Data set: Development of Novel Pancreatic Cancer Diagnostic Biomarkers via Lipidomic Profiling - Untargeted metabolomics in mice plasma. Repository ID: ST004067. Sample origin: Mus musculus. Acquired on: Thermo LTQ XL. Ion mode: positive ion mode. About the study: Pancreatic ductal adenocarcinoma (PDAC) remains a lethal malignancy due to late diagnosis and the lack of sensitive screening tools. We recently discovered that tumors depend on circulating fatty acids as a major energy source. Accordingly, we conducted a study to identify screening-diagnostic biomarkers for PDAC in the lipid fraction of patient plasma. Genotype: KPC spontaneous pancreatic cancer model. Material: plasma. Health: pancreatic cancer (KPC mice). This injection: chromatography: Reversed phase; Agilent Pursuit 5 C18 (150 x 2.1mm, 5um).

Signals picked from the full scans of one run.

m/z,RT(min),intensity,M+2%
171.098,0.22,3.3e5,-
152.946,0.41,2.9e5,-
152.946,0.78,3.2e5,-
115.259,0.82,3.6e5,-
171.098,0.88,3.1e5,-
195.035,1.04,4.3e5,-
280.161,1.05,2.4e5,-
199.168,1.06,2.7e5,-
203.052,1.12,1.3e7,-
83.046,1.15,1.9e6,-
271.038,1.17,8.5e5,-
225.034,1.18,8.6e5,-
204.055,1.18,8.2e5,-
219.025,1.19,1.5e6,-
118.086,1.20,2.4e6,-
140.067,1.22,3.4e6,-
281.171,1.22,1.8e6,-
261.129,1.23,4.5e6,-
217.103,1.24,6.7e6,-
301.140,1.24,4.0e6,-
158.963,1.27,2.5e6,-
226.950,1.27,2.4e6,-
90.976,1.27,1.5e6,-
135.002,1.28,2.7e6,-
157.083,1.28,1.6e6,-
270.977,1.28,1.1e6,-
216.922,1.28,1.1e6,-
275.145,1.28,9.2e5,-
132.101,1.34,5.9e6,-
166.085,1.34,1.4e6,-
289.161,1.34,1.3e6,-
245.135,1.34,1.1e6,-
333.187,1.34,1.0e6,-
273.066,1.36,3.3e6,-
179.063,1.36,2.0e6,-
171.098,1.38,1.5e6,-
251.084,1.40,1.9e6,-
455.300,1.43,1.3e6,-
285.072,1.46,1.1e6,-
135.101,1.46,9.1e5,-
279.158,1.47,1.2e6,-
122.125,1.47,1.1e6,-
253.099,1.48,5.2e6,-
275.081,1.48,3.1e6,-
340.110,1.48,1.2e6,-
229.140,1.49,2.5e6,-
207.158,1.51,2.8e6,-
359.202,1.54,1.4e6,-
267.115,1.59,1.3e7,-
301.099,1.59,6.2e6,-
289.097,1.59,5.6e6,-
323.081,1.59,2.3e6,-
168.047,1.62,1.3e7,-
405.244,1.65,2.2e6,-
373.218,1.65,1.8e6,-
376.258,1.73,6.7e7,3
751.510,1.74,2.1e6,-
61.064,1.81,6.7e6,-
393.284,1.81,2.3e7,-
398.240,1.81,1.0e7,-
79.075,1.81,2.0e6,-
121.122,1.86,1.5e7,-
103.111,1.86,8.7e6,-
419.260,1.86,2.2e6,-
387.233,1.86,1.1e6,-
373.218,1.86,1.1e6,-
421.315,1.86,8.9e5,-
387.234,2.05,1.2e6,-
401.249,2.05,6.2e5,-
433.275,2.06,1.9e6,-
419.259,2.08,6.9e5,-
145.016,2.14,1.3e6,-
205.074,2.14,1.2e6,-
135.101,2.14,1.2e6,-
122.125,2.14,1.1e6,-
104.114,2.14,6.3e5,-
392.253,2.20,1.8e6,-
414.234,2.20,1.0e6,-
260.236,2.27,2.3e6,-
239.161,2.27,8.9e5,-
185.164,2.28,4.8e5,-
199.168,2.31,5.3e5,-
401.249,2.35,9.1e5,-
433.275,2.35,6.5e5,-
447.290,2.36,1.7e6,-
325.197,2.47,4.0e5,-
179.063,2.53,3.5e5,-
157.083,2.55,7.1e5,-
415.265,2.63,4.4e5,-
277.178,2.64,4.9e5,-
461.306,2.65,1.0e6,-
274.273,2.69,8.2e5,-
239.200,2.78,4.5e5,-
288.288,2.85,5.4e6,-
259.189,2.92,9.2e6,-
281.171,2.92,6.3e6,-
185.116,2.93,7.0e5,-
260.236,2.95,2.0e6,-
279.158,2.97,6.6e6,-
205.084,2.97,1.7e6,-
301.140,2.98,7.8e6,-
149.023,2.98,4.8e6,-
393.309,3.08,3.8e7,3
415.291,3.08,4.5e6,-
290.283,3.16,6.8e6,-
352.306,3.20,4.5e6,-
349.234,3.20,1.9e6,-
344.278,3.20,1.6e6,-
304.247,3.30,1.8e7,-
309.202,3.32,4.8e7,-
111.116,3.32,1.8e7,-
69.069,3.32,2.9e6,-
199.168,3.32,3.9e7,-
287.221,3.32,2.3e7,-
325.176,3.32,2.9e6,-
280.161,3.46,6.7e5,-
302.143,3.48,7.8e5,-
205.085,3.51,9.2e5,-
468.306,3.51,9.2e5,-
590.487,3.56,9.9e5,-
518.322,3.56,9.8e5,-
79.075,3.60,1.8e6,-
135.101,3.60,9.9e5,-
157.083,3.60,6.8e5,-
494.322,3.64,2.2e6,-
351.321,3.64,8.4e5,-
542.319,3.70,2.5e6,-
522.343,3.70,6.9e5,-
228.231,3.71,2.5e6,-
568.337,3.76,1.9e6,-
544.337,3.76,5.3e6,-
566.319,3.76,8.9e5,-
336.324,3.76,7.5e5,-
200.200,3.81,2.4e6,-
520.337,3.82,2.3e7,5
122.125,3.82,1.0e6,-
543.322,3.82,7.1e5,-
352.319,3.84,8.0e5,-
316.320,3.86,1.8e6,-
288.267,3.90,8.3e5,-
255.242,3.92,1.2e7,-
214.252,3.93,2.0e6,-
309.250,3.93,1.5e6,-
281.171,3.93,1.1e6,-
301.139,3.94,2.0e6,-
522.353,3.96,3.3e6,-
122.125,3.96,8.9e5,-
496.337,4.02,4.1e7,4
991.669,4.02,7.0e5,-
518.319,4.05,3.9e6,-
337.272,4.06,3.6e6,-
355.282,4.06,3.5e6,-
280.262,4.07,2.2e6,-
242.246,4.09,1.6e6,-
522.352,4.10,1.6e7,-
544.335,4.10,1.5e6,-
231.250,4.10,1.3e6,-
377.264,4.13,3.3e6,-
372.309,4.13,1.8e6,-
269.257,4.17,4.4e6,-
318.314,4.19,2.9e6,-
316.320,4.19,2.4e6,-
256.262,4.20,2.0e7,-
325.309,4.20,6.3e6,-
283.262,4.20,2.2e6,-
230.247,4.24,1.1e7,-
510.353,4.24,3.4e6,-
279.158,4.24,2.8e6,-
313.272,4.24,1.6e6,-
301.140,4.25,2.3e6,-
282.278,4.29,2.5e7,-
304.260,4.29,2.7e6,-
228.231,4.30,3.1e7,-
270.278,4.30,2.6e6,-
365.301,4.30,3.7e6,-
379.280,4.33,2.7e6,-
339.288,4.33,2.6e6,-
353.265,4.33,2.0e6,-
525.372,4.33,1.5e6,-
283.273,4.38,7.3e7,-
240.267,4.38,4.2e6,-
353.255,4.38,1.5e6,-
337.281,4.39,1.3e7,-
546.350,4.42,3.4e6,-
524.368,4.45,2.4e7,5
298.309,4.50,5.5e6,-
242.247,4.54,6.6e6,-
228.195,4.54,5.8e6,-
408.306,4.54,1.6e6,-
270.278,4.55,1.0e7,-
301.140,4.58,1.7e6,-
371.100,4.62,5.9e6,-
297.289,4.62,5.5e6,-
413.264,4.65,1.3e7,-
332.293,4.65,2.4e6,-
284.293,4.66,1.2e7,-
391.283,4.68,2.5e7,-
149.023,4.68,3.8e6,-
279.158,4.68,3.5e6,-
473.315,4.71,5.9e6,-
